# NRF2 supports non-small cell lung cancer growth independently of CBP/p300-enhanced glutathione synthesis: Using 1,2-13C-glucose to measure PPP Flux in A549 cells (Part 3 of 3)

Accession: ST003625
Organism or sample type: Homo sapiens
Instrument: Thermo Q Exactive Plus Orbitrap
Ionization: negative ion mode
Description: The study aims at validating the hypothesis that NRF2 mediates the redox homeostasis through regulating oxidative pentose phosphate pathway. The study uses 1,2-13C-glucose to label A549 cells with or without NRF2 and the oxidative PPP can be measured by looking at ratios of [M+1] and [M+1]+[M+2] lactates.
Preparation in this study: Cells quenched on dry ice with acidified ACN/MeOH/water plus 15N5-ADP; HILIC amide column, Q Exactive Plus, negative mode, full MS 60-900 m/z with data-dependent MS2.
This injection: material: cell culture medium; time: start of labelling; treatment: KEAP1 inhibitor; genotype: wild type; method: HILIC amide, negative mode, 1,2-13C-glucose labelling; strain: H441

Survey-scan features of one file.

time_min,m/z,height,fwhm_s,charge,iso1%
1.27,218.006,2.1e5,9,1,25
1.27,278.000,1.8e5,6,-,-
1.27,99.019,1.0e5,19,-,-
1.27,129.018,7.2e5,3,1,9
1.27,173.003,1.7e5,8,-,-
1.27,125.899,8.2e4,4,-,-
1.27,250.981,7.2e4,7,-,-
1.28,173.957,1.2e5,7,-,-
1.28,174.954,9.2e4,4,-,-
1.28,179.037,8.1e5,70,-,-
1.28,232.925,2.0e5,9,-,-
1.28,89.042,1.6e5,4,-,-
1.28,153.030,1.4e5,6,-,-
1.29,134.035,8.6e5,2,-,-
1.29,87.007,5.6e5,4,-,-
1.29,313.931,3.5e5,6,-,-
1.29,112.014,1.0e5,9,-,-
1.29,348.042,8.7e4,7,-,-
1.29,339.327,7.2e4,4,-,-
1.29,135.970,1.1e6,4,-,-
1.29,235.953,9.8e5,36,-,-
1.29,172.957,9.6e5,21,-,-
1.29,130.991,8.7e5,2,-,-
1.29,237.950,8.8e4,4,-,-
1.29,314.930,7.9e4,4,-,-
1.30,121.028,1.3e6,2,-,-
1.30,196.994,2.5e5,16,-,-
1.30,154.946,2.2e5,7,-,-
1.30,169.877,2.4e5,4,-,-
1.30,213.055,1.5e5,12,-,-
1.30,281.983,9.1e4,31,-,-
1.30,299.006,7.6e4,3,-,-
1.30,248.847,4.6e5,6,-,-
1.30,232.979,1.4e5,7,-,-
1.31,80.915,2.6e5,1,-,-
1.31,286.912,1.4e5,7,-,-
1.31,205.159,8.1e4,3,-,-
1.31,119.034,1.9e6,5,-,-
1.31,121.028,1.7e6,1,1,8
1.31,145.050,1.7e5,5,-,-
1.32,78.918,6.8e5,1,-,-
1.32,80.915,1.3e6,1,-,-
1.33,157.050,1.5e5,4,-,-
1.34,348.960,1.1e5,4,-,-
1.34,165.893,4.9e5,4,-,-
1.34,259.731,1.5e5,4,-,-
1.34,346.962,9.0e4,4,-,-
1.34,167.851,8.7e4,5,-,-
1.34,140.918,7.6e4,4,-,-
1.34,254.882,3.9e5,4,-,-
1.34,257.733,1.6e5,3,-,-
1.34,180.841,1.2e5,3,-,-
1.34,248.998,1.1e5,14,-,-
1.34,169.849,8.7e4,5,-,-
1.34,248.944,7.4e4,3,-,-
1.34,330.862,7.1e4,4,-,-
1.34,264.742,7.0e4,5,-,-
1.35,78.918,1.8e6,2,-,-
1.35,252.884,3.7e5,5,-,-
1.35,213.825,2.9e5,7,-,-
1.35,178.843,1.2e5,4,-,-
1.35,80.916,1.9e6,2,-,-
1.35,178.814,1.1e5,4,-,-
1.35,176.816,8.9e4,6,-,-
1.35,142.916,8.2e4,3,-,-
1.36,163.895,4.7e5,4,-,-
1.36,211.826,2.3e5,6,-,-
1.36,268.740,1.4e5,6,-,-
1.36,392.819,1.1e5,4,-,-
1.36,211.786,8.4e4,6,-,-
1.36,332.859,8.0e4,4,-,-
1.36,249.002,7.6e4,6,-,-
1.36,142.040,7.1e4,13,-,-
1.36,249.100,5.3e5,6,-,-
1.36,124.000,2.1e5,48,-,-
1.36,438.794,1.6e5,6,-,-
1.36,266.741,1.5e5,4,-,-
1.36,62.003,1.3e5,7,-,-
1.36,301.889,1.2e5,2,-,-
1.36,215.781,1.0e5,5,-,-
1.36,303.887,9.6e4,2,-,-
1.36,390.821,8.0e4,2,-,-
1.36,370.916,7.2e4,10,-,-
1.37,87.019,8.6e4,3,-,-
1.37,398.034,8.4e4,3,-,-
1.37,135.970,1.1e6,2,1,3
1.37,116.933,2.3e5,6,-,-
1.38,78.918,1.6e6,3,-,-
1.38,215.824,2.1e5,6,-,-
1.38,116.971,1.1e5,13,-,-
1.38,135.970,9.8e5,1,-,-
1.38,436.795,2.7e5,8,-,-
1.38,213.783,1.7e5,4,-,-
1.39,228.160,1.1e5,13,-,-
1.39,285.271,7.8e4,6,-,-
1.40,128.045,8.0e4,2,-,-
1.40,248.846,5.4e5,5,-,-
1.40,146.907,1.5e5,3,-,-
1.40,227.092,8.8e4,7,-,-
1.40,168.998,7.5e4,1,-,-
1.41,434.797,1.7e5,6,-,-
1.41,229.039,9.1e4,12,-,-
1.41,248.944,8.1e4,3,-,-
1.41,135.970,1.1e6,2,-,-
1.41,100.003,2.4e5,18,-,-
1.41,107.035,7.8e4,10,-,-
1.41,297.243,7.7e4,52,-,-
1.41,346.260,7.4e4,16,-,-
1.41,122.024,1.7e5,7,-,-
1.42,249.970,8.5e5,144,-,-
1.42,192.911,7.4e4,5,-,-
1.42,140.985,3.2e5,17,-,-
1.43,169.876,1.6e5,4,-,-
1.44,135.970,1.1e6,2,-,-
1.44,249.100,5.1e5,5,-,-
1.44,72.992,3.9e5,17,-,-
1.45,136.891,1.6e5,18,-,-
1.45,145.086,9.1e4,6,-,-
1.45,130.991,8.9e5,2,-,-
1.47,127.000,1.0e6,22,-,-
1.47,200.023,7.2e4,8,-,-
1.47,169.876,2.1e5,3,-,-
1.47,204.123,9.9e4,8,-,-
1.48,130.991,9.5e5,4,-,-
1.48,248.846,5.2e5,5,-,-
1.48,92.024,1.8e5,28,-,-
1.48,119.016,9.9e5,6,-,-
1.48,89.023,1.4e5,8,-,-
1.50,229.020,9.4e4,10,-,-
1.51,248.944,1.1e5,8,-,-
1.51,192.883,1.2e5,18,-,-
1.51,265.148,1.0e5,4,-,-
1.52,119.016,9.0e5,2,-,-
1.52,349.251,6.2e5,11,1,26
1.52,249.100,5.2e5,5,-,-
1.52,168.998,4.0e5,8,-,-
1.52,118.029,1.5e5,31,-,-
1.52,138.030,9.1e4,7,-,-
1.52,246.141,7.0e4,3,-,-
1.52,91.029,8.3e5,99,1,6
1.52,82.028,1.7e5,27,-,-
1.52,371.255,1.6e5,14,1,32
1.52,119.034,1.7e6,10,-,-
1.52,159.914,9.1e4,6,-,-
1.53,135.970,1.1e6,3,-,-
1.53,354.086,1.0e5,9,-,-
1.53,268.094,7.8e4,13,-,-
1.53,155.070,3.3e5,13,-,-
1.55,229.050,7.3e4,4,-,-
1.55,210.025,1.6e5,6,-,-
1.55,137.023,9.6e4,3,-,-
1.55,248.846,5.2e5,5,-,-
1.55,146.907,1.4e5,3,-,-
1.55,256.961,9.8e4,29,-,-
1.55,137.966,8.6e4,4,-,-
1.56,207.050,2.9e5,6,-,-
1.56,149.993,2.2e5,49,-,-
1.56,111.080,1.1e5,12,-,-
1.56,248.948,1.1e5,18,-,-
1.56,185.003,9.6e4,7,-,-
1.56,240.028,9.1e4,21,-,-
1.56,193.035,8.8e4,6,-,-
1.56,353.343,8.2e4,3,-,-
1.56,138.970,7.1e4,4,-,-
1.57,109.039,4.6e5,21,-,-
1.57,157.086,2.4e5,29,-,-
1.57,168.998,2.1e5,1,-,-
1.58,183.006,3.2e5,6,-,-
1.58,135.970,1.0e6,2,-,-
1.58,95.024,2.1e5,24,-,-
1.58,101.034,1.3e5,19,-,-
1.58,370.916,7.9e4,3,-,-
1.59,209.045,2.3e5,8,-,-
1.59,125.899,7.6e4,3,-,-
1.60,90.018,9.8e5,1,-,-
1.60,61.019,1.9e5,4,-,-
1.61,135.970,9.8e5,1,-,-
1.61,129.018,1.6e5,10,-,-
1.61,75.007,3.8e5,29,-,-
1.61,147.029,2.4e5,7,-,-
1.61,60.001,1.2e5,5,-,-
1.61,305.023,7.3e4,16,-,-
1.62,119.034,1.7e6,4,-,-
1.62,240.036,1.7e5,10,-,-
1.62,99.007,7.6e4,5,-,-
1.62,249.099,5.3e5,11,-,-
1.62,60.019,2.5e5,5,-,-
1.62,111.019,2.3e5,6,-,-
1.62,267.047,1.9e5,15,-,-
1.62,60.031,1.5e5,10,-,-
1.62,190.883,1.4e5,17,-,-
1.62,434.250,1.2e5,5,-,-
1.62,326.188,7.1e4,2,-,-
1.63,130.991,9.4e5,2,-,-
1.63,127.000,8.9e5,4,-,-
1.64,132.037,9.8e5,2,-,-
1.64,88.011,7.2e5,2,-,-
1.64,249.002,8.7e4,2,-,-
1.64,263.984,7.4e4,4,-,-
1.65,248.990,3.1e5,98,-,-
1.65,237.061,1.2e5,7,-,-
1.65,125.042,1.6e5,30,-,-
1.65,203.026,1.1e5,5,-,-
1.65,241.108,1.1e5,5,-,-
1.66,248.850,3.2e5,1,-,-
1.66,270.073,2.8e5,6,-,-
1.66,214.144,1.7e5,7,-,-
1.66,158.005,1.0e5,5,-,-
1.67,174.996,2.5e5,5,-,-
1.67,130.991,9.4e5,2,-,-
1.67,279.160,2.9e5,7,-,-
1.67,185.081,9.2e4,10,-,-
1.67,147.962,8.4e4,6,-,-
1.67,133.040,7.9e4,8,-,-
1.67,128.009,7.2e4,17,-,-
1.68,135.970,1.1e6,5,-,-
1.68,169.876,2.5e5,4,-,-
1.68,172.021,2.1e5,6,-,-
1.68,220.060,1.9e5,11,-,-
1.68,95.024,1.6e5,26,-,-
1.68,119.034,1.9e6,2,-,-
1.68,87.007,5.8e5,10,-,-
1.68,102.026,1.3e5,8,-,-
1.68,325.311,9.0e4,17,-,-
1.68,89.014,6.4e5,6,-,-
1.68,85.028,2.2e5,6,-,-
1.68,171.873,1.1e5,18,-,-
1.68,125.899,8.8e4,3,-,-
1.69,132.037,1.3e6,3,-,-
1.69,184.084,2.0e5,10,-,-
1.69,248.998,1.1e5,15,-,-
1.69,127.000,9.0e5,3,-,-
1.70,217.020,5.7e5,16,-,-
1.70,89.020,1.7e5,10,-,-
1.70,187.060,7.0e4,12,-,-
1.70,101.023,8.1e5,6,-,-
1.70,239.068,3.3e5,16,-,-
1.70,156.088,7.9e4,11,-,-
1.71,88.011,1.0e6,9,-,-
1.71,94.979,9.2e5,2,-,-
1.71,192.066,6.1e5,9,-,-
1.71,143.034,7.9e4,2,-,-
1.71,215.023,1.6e6,16,1,6
1.71,132.037,1.4e6,2,-,-
1.71,169.876,2.3e5,3,-,-
1.71,131.034,1.9e5,15,-,-
1.71,118.055,1.4e5,15,-,-
1.72,248.986,7.9e5,147,-,-
1.72,128.034,1.2e5,7,-,-
1.72,295.264,7.3e4,2,-,-
1.72,255.196,7.0e4,9,-,-
1.72,94.979,1.4e6,1,-,-
1.72,89.023,5.7e5,17,-,-
1.72,135.030,7.4e4,8,-,-
1.73,72.016,2.6e5,16,-,-
1.73,119.034,1.8e6,3,-,-
1.73,248.846,5.2e5,7,-,-
1.73,248.948,1.1e5,11,-,-
1.73,145.050,9.2e4,9,-,-
1.73,208.072,9.0e4,3,-,-
1.73,143.020,7.8e4,8,-,-
1.74,94.979,1.6e6,2,-,-
1.74,179.046,1.3e6,16,1,8
1.74,135.970,1.0e6,4,-,-
1.74,339.904,2.6e5,63,-,-
1.74,61.971,1.6e5,6,-,-
1.74,92.024,1.5e5,14,-,-
1.74,176.038,1.3e5,6,-,-
1.74,258.057,7.9e4,12,-,-
1.74,369.097,7.2e4,9,-,-
1.74,150.048,7.5e5,16,1,9
1.74,86.032,4.0e5,16,-,-
1.74,115.030,1.5e5,14,-,-
1.75,131.070,1.1e5,14,-,-
1.75,174.954,7.3e4,5,-,-
1.76,90.018,1.4e6,3,-,-
1.76,257.053,1.3e6,13,-,-
1.76,118.021,2.9e5,15,-,-
1.76,222.052,1.1e5,11,-,-
1.76,115.075,3.6e5,19,-,-
1.76,71.013,3.6e5,18,-,-
1.76,87.044,3.4e5,14,-,-
1.76,148.969,1.2e5,18,-,-
1.76,144.065,7.4e4,4,-,-
1.77,119.016,1.0e6,3,-,-
1.77,230.034,6.1e5,12,-,-
1.77,140.985,3.1e5,13,-,-
1.77,113.023,2.4e5,16,-,-
1.77,184.009,9.3e4,18,-,-
1.77,132.037,1.4e6,3,-,-
1.77,249.100,5.3e5,6,-,-
1.77,90.026,3.8e5,16,-,-
1.77,225.052,2.6e5,16,-,-
1.78,149.044,8.5e4,12,-,-
1.78,130.991,9.1e5,2,-,-
1.78,169.876,2.2e5,5,-,-
1.78,425.123,1.2e5,20,-,-
1.78,211.097,9.5e4,12,-,-
1.79,89.014,4.0e5,7,-,-
1.79,180.041,7.7e4,22,-,-
1.79,156.990,9.8e5,115,-,-
1.79,232.031,2.1e5,12,-,-
1.79,297.153,1.5e5,45,-,-
1.79,223.019,1.4e5,24,-,-
1.79,60.001,1.4e5,3,-,-
1.79,255.047,1.3e5,4,-,-
1.80,135.970,1.1e6,2,-,-
1.80,381.881,4.8e5,37,-,-
1.81,132.037,1.2e6,3,-,-
1.81,262.091,1.4e5,11,-,-
1.81,379.252,1.0e5,10,-,-
1.81,168.066,1.0e5,13,-,-
1.81,235.072,1.0e5,9,-,-
1.81,298.156,7.6e4,5,-,-
1.82,125.899,1.1e5,2,-,-
1.82,249.002,8.5e4,2,-,-
1.82,117.018,1.4e5,18,-,-
1.83,127.000,1.0e6,14,-,-
1.84,248.846,5.1e5,4,-,-
1.84,116.933,2.3e5,22,-,-
1.84,146.907,1.5e5,3,-,-
1.84,390.847,1.4e5,15,-,-
1.84,119.034,1.7e6,1,-,-
1.84,88.011,8.8e5,6,-,-
1.84,177.040,2.7e5,25,-,-
1.84,159.102,1.2e5,7,-,-
1.84,188.971,1.1e5,14,-,-
1.85,383.881,4.6e5,36,-,-
1.85,132.037,1.2e6,5,-,-
1.85,339.200,9.2e4,8,-,-
1.85,242.043,7.2e5,23,-,-
1.85,85.028,2.3e5,13,-,-
1.85,178.050,1.7e5,9,-,-
1.85,392.846,1.3e5,34,-,-
1.85,266.078,7.0e4,16,-,-
1.86,169.876,2.2e5,3,-,-
1.86,261.134,1.7e5,5,-,-
1.86,62.003,1.5e5,4,-,-
1.87,61.989,7.8e4,2,-,-
1.87,249.100,4.9e5,7,-,-
1.87,278.972,9.1e4,5,-,-
1.88,248.843,3.8e5,2,-,-
1.88,248.952,1.4e5,11,-,-
1.88,99.044,1.3e5,4,-,-
1.88,192.911,8.6e4,5,-,-
1.88,117.927,9.2e5,3,1,9
1.88,272.883,3.1e5,5,-,-
1.88,118.926,2.2e5,5,-,-
1.88,159.938,1.5e5,4,-,-
1.88,169.873,9.8e4,9,-,-
1.88,95.980,8.1e4,2,-,-
1.89,114.933,3.9e5,5,-,-
1.89,136.890,3.6e5,4,-,-
1.89,136.990,1.8e5,16,-,-
1.89,125.899,7.0e4,5,-,-
1.89,121.028,1.4e6,3,1,10
1.89,100.932,1.6e5,6,-,-
1.89,115.919,7.9e4,4,-,-
1.89,201.905,7.8e4,6,-,-
1.89,132.899,7.4e4,4,-,-
1.90,134.893,1.1e6,4,-,-
1.90,158.938,7.2e5,7,-,-
1.90,161.913,2.2e5,4,-,-
1.90,103.039,7.1e4,9,-,-
1.90,140.985,3.1e5,9,-,-
1.90,196.903,8.8e4,3,-,-
1.91,86.023,1.4e5,20,-,-
1.91,121.028,1.5e6,3,1,9
1.91,60.019,2.5e5,1,-,-
1.91,337.236,9.2e4,7,-,-
1.91,116.971,1.0e5,3,-,-
1.91,314.930,7.5e4,17,-,-
1.92,158.081,8.8e4,6,-,-
1.92,223.046,7.7e4,10,-,-
1.93,97.039,1.3e5,17,-,-
1.93,137.023,8.8e4,7,-,-
1.94,351.220,1.3e5,10,-,-
1.94,132.922,1.0e5,29,-,-
1.95,119.034,1.7e6,13,-,-
1.95,130.991,1.0e6,8,-,-
1.95,116.933,2.3e5,2,-,-
1.95,146.907,1.6e5,4,-,-
1.95,120.015,7.7e4,6,-,-
1.95,125.034,7.1e4,2,-,-
1.95,119.016,1.1e6,14,-,-
1.95,112.984,7.0e5,26,-,-
1.95,248.846,5.0e5,5,-,-
1.95,258.046,4.4e5,13,-,-
1.95,294.982,1.0e5,5,-,-
1.96,114.935,4.9e5,48,-,-
1.96,140.985,3.4e5,6,-,-
1.96,166.017,1.5e5,4,-,-
1.96,287.984,9.2e4,9,-,-
1.96,200.128,8.8e4,6,-,-
1.97,162.939,9.6e4,8,-,-
1.97,117.054,2.3e5,8,-,-
1.98,298.156,1.2e5,4,-,-
1.98,238.135,4.4e5,4,1,20
1.98,169.876,2.5e5,7,-,-
1.98,131.060,1.0e5,3,-,-
